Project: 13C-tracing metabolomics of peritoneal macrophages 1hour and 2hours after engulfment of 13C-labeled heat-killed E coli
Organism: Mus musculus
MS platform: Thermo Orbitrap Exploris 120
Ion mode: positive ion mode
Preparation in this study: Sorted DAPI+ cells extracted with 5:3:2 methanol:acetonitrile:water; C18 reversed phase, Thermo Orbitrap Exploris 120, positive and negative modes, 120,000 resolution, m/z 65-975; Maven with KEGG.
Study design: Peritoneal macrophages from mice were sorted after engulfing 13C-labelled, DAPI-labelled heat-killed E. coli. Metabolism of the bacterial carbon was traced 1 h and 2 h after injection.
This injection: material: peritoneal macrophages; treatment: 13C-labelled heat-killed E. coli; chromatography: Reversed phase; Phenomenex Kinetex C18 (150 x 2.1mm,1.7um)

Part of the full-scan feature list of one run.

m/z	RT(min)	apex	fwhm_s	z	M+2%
930.191	0.75	5.8e4	5	-	-
189.087	0.75	8.4e5	6	1	-
189.123	0.75	7.9e5	3	-	-
638.100	0.75	4.5e5	5	1	7
188.107	0.75	1.5e5	3	-	-
331.045	0.75	1.5e5	6	-	-
167.013	0.75	1.4e5	58	-	-
148.096	0.75	9.8e4	2	-	-
660.082	0.75	9.4e4	6	-	-
329.160	0.75	7.8e4	5	-	-
191.001	0.75	7.6e4	3	-	-
691.012	0.75	7.0e4	5	-	-
111.020	0.75	1.0e6	2	-	-
256.103	0.75	1.5e5	5	-	-
178.991	0.75	1.1e5	55	-	-
203.055	0.75	9.1e4	4	-	-
284.134	0.75	8.7e4	2	-	-
220.137	0.75	7.5e4	6	-	-
151.058	0.75	7.3e4	3	-	-
112.087	0.75	7.3e4	13	-	-
152.076	0.75	7.2e4	2	-	-
91.542	0.75	6.3e4	4	-	-
133.032	0.76	1.1e6	1	1	-
153.041	0.76	7.9e5	6	-	-
166.026	0.76	3.2e5	5	-	-
370.171	0.76	1.8e5	3	-	-
349.118	0.76	1.1e5	5	-	-
69.045	0.76	1.1e5	9	-	-
151.035	0.76	1.1e5	56	-	-
184.485	0.76	1.0e5	3	-	-
342.015	0.76	9.9e4	8	-	-
224.948	0.76	9.2e4	8	-	-
297.108	0.76	8.0e4	6	-	-
268.141	0.76	6.9e4	4	-	-
113.071	0.76	6.2e4	6	-	-
206.048	0.76	5.6e4	4	-	-
108.518	0.76	1.2e5	12	-	-
186.539	0.76	7.6e4	3	-	-
102.536	0.76	6.7e4	5	-	-
186.993	0.77	9.1e4	6	-	-
280.097	0.77	6.2e4	9	-	-
147.044	0.77	6.1e4	10	-	-
165.055	0.77	5.2e5	10	1	-
99.531	0.77	4.8e5	30	-	-
175.012	0.77	1.5e5	11	-	-
112.024	0.77	6.1e4	4	-	-
82.537	0.78	7.7e5	7	-	-
81.521	0.78	6.3e5	4	-	-
260.160	0.78	3.5e5	11	-	-
111.522	0.78	1.4e5	4	-	-
71.029	0.78	6.7e4	4	-	-
101.012	0.78	6.0e4	2	-	-
91.028	0.79	1.3e5	56	-	-
83.038	0.79	9.0e4	10	-	-
118.086	0.79	6.3e5	8	-	-
102.034	0.79	5.4e5	10	-	-
141.114	0.79	2.9e5	9	-	-
174.012	0.79	1.1e5	15	-	-
109.515	0.79	5.6e4	8	-	-
172.977	0.80	1.2e6	4	1	-
322.993	0.80	2.2e5	15	-	-
302.019	0.80	1.7e5	11	-	-
404.236	0.80	1.3e5	37	-	-
532.003	0.80	6.6e4	9	-	-
315.092	0.80	1.2e5	6	-	-
608.089	0.80	1.2e5	13	-	-
341.003	0.80	1.1e5	15	-	-
176.010	0.80	6.6e4	2	-	-
405.009	0.80	7.7e4	11	-	-
99.014	0.80	6.4e4	2	-	-
98.014	0.81	1.7e5	29	-	-
111.020	0.81	1.0e6	4	-	-
112.018	0.81	4.3e5	58	-	-
83.536	0.81	1.3e5	12	-	-
315.068	0.81	1.0e5	6	-	-
285.917	0.81	8.3e4	11	-	-
89.507	0.82	6.1e5	3	-	-
147.594	0.82	3.5e5	2	-	-
88.023	0.82	1.1e5	43	-	-
101.509	0.82	8.8e4	12	-	-
190.988	0.83	1.6e5	12	-	-
184.986	0.83	2.3e5	34	-	-
99.014	0.83	9.3e4	3	-	-
337.015	0.84	7.0e4	21	-	-
371.020	0.84	7.4e4	32	-	-
81.521	0.85	7.1e5	4	-	-
268.104	0.85	3.5e5	11	-	-
186.981	0.85	9.2e4	55	-	-
161.597	0.86	1.3e5	3	-	-
214.004	0.86	7.8e4	14	-	-
322.187	0.86	6.8e4	5	-	-
89.507	0.86	9.1e5	3	-	-
233.150	0.86	3.8e5	12	-	-
170.982	0.87	8.3e4	9	-	-
158.961	0.88	6.3e5	1	-	-
110.020	0.88	4.7e5	7	-	-
176.038	0.88	2.4e5	10	-	-
238.928	0.88	6.0e4	14	-	-
270.091	0.88	5.6e4	8	-	-
477.104	0.89	1.3e5	11	-	-
